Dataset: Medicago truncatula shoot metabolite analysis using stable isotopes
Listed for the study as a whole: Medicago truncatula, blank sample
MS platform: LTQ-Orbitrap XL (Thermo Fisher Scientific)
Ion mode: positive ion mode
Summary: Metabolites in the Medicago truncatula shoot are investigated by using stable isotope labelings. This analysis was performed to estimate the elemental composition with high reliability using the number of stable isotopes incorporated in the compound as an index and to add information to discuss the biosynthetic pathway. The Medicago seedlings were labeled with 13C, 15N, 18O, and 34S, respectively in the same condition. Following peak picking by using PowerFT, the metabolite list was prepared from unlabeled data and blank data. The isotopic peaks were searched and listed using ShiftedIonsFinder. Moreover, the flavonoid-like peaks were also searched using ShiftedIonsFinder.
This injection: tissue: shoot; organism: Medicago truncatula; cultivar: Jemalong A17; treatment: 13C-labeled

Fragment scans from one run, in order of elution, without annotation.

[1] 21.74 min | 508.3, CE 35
159.2; 6
175.3; 4
217.2; 17
218.2; 61
219.2; 100
220.2; 71
221.3; 22
236.3; 9
237.2; 16
238.2; 13
239.2; 5
295.3; 4
422.5; 6
438.3; 7
439.3; 5
456.2; 30
457.3; 15
463.4; 11
464.3; 19
465.3; 25
466.4; 37
467.5; 11
474.1; 66
475.2; 42
490.8; 6
491.5; 10
492.2; 76
493.2; 49

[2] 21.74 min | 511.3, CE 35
294.2; 4
295.2; 4
296.2; 5
297.2; 3
422.3; 6
423.4; 8
424.3; 7
448.4; 7
449.4; 3
465.5; 17
466.4; 100
467.5; 37
493.3; 13

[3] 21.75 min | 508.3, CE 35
218.2; 3
219.3; 3
249.3; 2
293.1; 2
294.2; 5
295.3; 5
296.2; 5
297.3; 4
420.3; 7
421.3; 6
422.3; 7
446.3; 10
456.1; 3
464.3; 100
465.4; 46
466.3; 2
474.3; 4
491.3; 15
492.3; 5

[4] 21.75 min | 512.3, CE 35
220.2; 7
221.2; 8
222.3; 2
294.2; 3
295.2; 5
296.2; 5
297.2; 3
423.4; 7
424.4; 6
425.4; 4
448.6; 2
449.3; 6
459.2; 4
466.3; 21
467.4; 100
468.4; 28
477.2; 7
493.4; 3
494.8; 15

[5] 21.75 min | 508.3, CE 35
252.2; 2
293.3; 3
294.4; 3
295.2; 4
296.1; 5
419.4; 8
420.3; 5
421.5; 6
445.3; 7
446.4; 3
451.4; 3
463.4; 100
464.4; 29
490.2; 12
491.3; 3

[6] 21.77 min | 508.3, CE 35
176.2; 4
217.2; 16
218.2; 60
219.2; 100
220.2; 72
221.3; 23
236.3; 11
237.2; 12
238.1; 12
239.2; 4
296.3; 4
422.4; 5
423.4; 4
438.3; 7
439.3; 6
456.2; 31
457.3; 19
463.3; 8
464.4; 19
465.4; 28
466.4; 42
467.4; 7
473.5; 11
474.2; 62
475.2; 47
491.4; 18
492.1; 87
493.1; 45

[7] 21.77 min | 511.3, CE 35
293.1; 2
294.2; 4
295.2; 6
296.2; 5
297.2; 3
422.4; 7
423.4; 7
424.4; 5
448.4; 6
465.5; 25
466.4; 100
467.3; 33
492.5; 4
493.4; 11

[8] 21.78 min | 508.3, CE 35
294.2; 5
295.3; 5
296.2; 4
297.2; 4
420.4; 5
421.4; 6
422.3; 7
446.4; 5
447.5; 3
464.3; 100
465.3; 44
466.4; 2
491.3; 14
492.3; 4

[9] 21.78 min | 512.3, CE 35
219.3; 2
220.3; 6
221.2; 5
293.1; 2
294.1; 4
295.1; 6
296.2; 6
297.1; 3
422.4; 2
423.4; 8
424.3; 7
425.3; 5
448.4; 2
449.4; 6
450.4; 2
459.2; 2
466.4; 28
467.3; 100
468.4; 30
476.9; 7
493.5; 5
494.4; 10
495.2; 5

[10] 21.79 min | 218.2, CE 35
87.0; 4
88.0; 4
115.2; 4
116.1; 4
131.1; 3
132.2; 3
141.2; 3
158.1; 4
159.1; 68
160.1; 45
161.2; 6
176.1; 100
177.2; 37
184.3; 5
202.2; 5

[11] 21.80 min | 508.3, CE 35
159.2; 4
175.3; 4
176.2; 5
217.1; 13
218.2; 55
219.2; 100
220.2; 61
221.3; 25
236.2; 8
237.2; 15
238.2; 10
421.4; 5
422.5; 5
438.4; 6
439.4; 6
455.6; 5
456.2; 21
457.2; 17
463.4; 10
464.4; 22
465.5; 31
466.4; 32
467.4; 10
474.1; 63
475.2; 41
491.3; 7
492.1; 82
493.0; 39

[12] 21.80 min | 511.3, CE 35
220.2; 3
293.1; 2
294.2; 5
295.2; 5
296.2; 6
297.2; 4
422.4; 9
423.4; 8
424.5; 5
447.4; 2
448.4; 7
449.4; 2
465.3; 44
466.3; 100
467.4; 27
475.3; 3
492.4; 6
493.3; 9

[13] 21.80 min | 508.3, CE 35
293.1; 3
294.2; 4
295.2; 5
296.2; 5
297.2; 3
420.4; 5
421.3; 5
422.3; 6
446.4; 6
464.3; 100
465.4; 43
466.3; 2
473.2; 2
491.3; 12

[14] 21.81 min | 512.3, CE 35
220.3; 4
221.2; 5
257.3; 2
278.1; 2
293.1; 3
294.1; 4
295.3; 7
296.2; 5
297.2; 4
422.5; 2
423.4; 7
424.3; 7
425.4; 5
448.6; 3
449.4; 6
466.4; 47
467.4; 100
468.4; 26
477.3; 2
480.4; 3
493.5; 8
494.4; 10

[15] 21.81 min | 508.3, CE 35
217.3; 3
278.2; 2
295.2; 3
296.2; 4
298.0; 2
419.3; 6
420.3; 5
421.4; 5
445.3; 3
463.3; 100
464.4; 38
465.4; 3
490.4; 14
491.3; 4

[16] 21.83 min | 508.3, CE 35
158.2; 5
176.2; 4
217.4; 20
218.3; 72
219.2; 100
220.2; 72
221.2; 26
236.3; 16
237.2; 14
238.2; 15
239.2; 6
295.2; 6
421.4; 5
438.2; 8
439.1; 7
456.2; 26
457.2; 20
463.5; 19
464.4; 28
465.3; 43
466.3; 49
467.5; 12
473.5; 10
474.2; 56
475.1; 47
491.3; 13
492.1; 80
493.2; 50

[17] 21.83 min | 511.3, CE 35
219.3; 8
220.2; 13
221.3; 9
238.1; 3
250.2; 2
294.2; 4
295.2; 6
296.2; 5
297.2; 3
405.2; 3
421.3; 2
422.3; 7
423.4; 7
424.4; 3
440.3; 2
447.6; 3
448.5; 6
457.7; 3
458.4; 5
465.3; 35
466.3; 100
467.4; 38
475.6; 7
476.2; 9
492.5; 6
493.3; 11
494.0; 13

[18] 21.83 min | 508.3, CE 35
294.1; 3
295.2; 3
296.2; 3
297.2; 2
420.5; 4
421.3; 5
422.4; 3
446.4; 5
464.3; 100
465.3; 33
466.5; 2
491.2; 12
492.3; 3

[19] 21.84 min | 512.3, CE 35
220.3; 4
221.3; 3
294.2; 3
295.2; 5
296.2; 4
297.2; 3
405.4; 3
406.4; 3
407.3; 3
422.4; 2
423.4; 7
424.4; 6
425.4; 3
449.4; 5
450.4; 2
466.4; 35
467.4; 100
468.4; 29
476.5; 3
477.2; 3
480.2; 16
493.4; 3
494.4; 10
495.3; 3

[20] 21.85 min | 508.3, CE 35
293.2; 2
295.2; 3
296.3; 4
297.2; 4
401.5; 3
402.5; 3
419.3; 4
420.4; 4
421.4; 5
445.4; 8
446.5; 3
463.3; 100
464.3; 31
489.9; 2
490.5; 10

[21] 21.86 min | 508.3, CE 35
175.3; 5
201.3; 4
217.3; 18
218.3; 62
219.2; 100
220.2; 66
221.2; 21
235.4; 5
236.2; 10
237.1; 15
238.2; 10
404.4; 5
422.3; 5
423.4; 4
438.2; 6
448.4; 3
456.1; 18
457.3; 13
463.3; 16
464.3; 33
465.4; 46
466.4; 58
467.4; 13
474.1; 44
475.2; 23
491.4; 11
492.1; 46
493.1; 30

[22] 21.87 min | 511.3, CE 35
219.3; 4
220.2; 8
221.2; 4
294.1; 3
295.2; 3
296.2; 3
403.5; 2
404.3; 3
405.4; 5
406.4; 4
422.3; 4
423.3; 5
424.4; 2
448.4; 3
458.3; 2
465.3; 36
466.4; 100
467.4; 32
475.5; 3
476.3; 4
479.3; 2
492.3; 4
493.3; 14
494.3; 5

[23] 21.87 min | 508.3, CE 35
253.4; 3
294.2; 3
295.4; 3
402.3; 4
403.5; 3
404.4; 3
420.4; 3
421.4; 3
422.3; 4
446.4; 8
463.2; 2
464.3; 100
465.5; 42
466.4; 4
474.3; 2
477.3; 2
490.6; 4
491.4; 14
492.3; 6

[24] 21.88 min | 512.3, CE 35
220.3; 3
294.2; 2
295.3; 5
296.2; 4
297.2; 3
371.2; 10
404.4; 3
405.4; 6
406.5; 5
407.5; 3
422.4; 2
423.3; 4
424.4; 5
425.3; 3
449.4; 5
466.4; 50
467.3; 100
468.4; 25
480.2; 82
493.3; 6
494.2; 13

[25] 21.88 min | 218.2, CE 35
87.0; 4
88.0; 4
114.1; 3
115.1; 4
116.2; 5
130.1; 2
131.3; 4
141.2; 3
158.3; 6
159.2; 69
160.1; 47
161.1; 5
176.2; 100
177.2; 38
184.2; 6
202.1; 11

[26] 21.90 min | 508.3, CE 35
175.3; 5
176.2; 5
217.2; 19
218.2; 64
219.2; 100
220.2; 79
221.2; 23
222.2; 4
236.1; 10
237.2; 16
238.3; 13
405.3; 5
448.4; 5
456.1; 16
457.3; 6
463.2; 20
464.3; 33
465.3; 47
466.4; 59
467.5; 14
473.3; 6
474.1; 28
475.2; 23
478.2; 5
490.5; 6
491.5; 22
492.2; 48
493.1; 29

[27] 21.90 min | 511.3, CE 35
220.4; 4
238.4; 2
295.2; 6
296.3; 4
404.4; 6
405.4; 6
406.3; 3
422.4; 5
423.3; 6
424.4; 3
448.3; 4
449.3; 2
465.4; 31
466.4; 100
467.4; 32
468.3; 3
476.2; 2
478.2; 4
492.8; 11
493.5; 15
494.4; 3
501.9; 3

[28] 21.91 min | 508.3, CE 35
217.0; 3
218.4; 5
219.3; 5
220.4; 3
294.2; 2
295.1; 4
296.2; 3
402.6; 4
403.5; 5
404.5; 5
420.4; 5
421.4; 4
422.3; 5
446.5; 6
449.6; 2
456.3; 3
463.5; 17
464.4; 100
465.4; 36
473.2; 10
474.2; 5
477.3; 5
484.9; 2
490.6; 8
491.5; 28
492.3; 6
499.8; 4

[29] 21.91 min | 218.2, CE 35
87.1; 4
88.1; 5
113.1; 2
114.0; 3
115.1; 4
116.1; 7
117.1; 2
130.2; 2
131.1; 4
132.2; 2
141.2; 3
159.1; 76
160.1; 46
161.2; 5
174.2; 5
176.2; 100
177.2; 37
184.1; 6
190.2; 3
192.2; 2
202.1; 20
210.8; 4

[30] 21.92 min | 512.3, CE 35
371.3; 11
406.3; 2
466.4; 14
467.4; 32
468.4; 8
480.2; 100
493.3; 3
494.2; 8
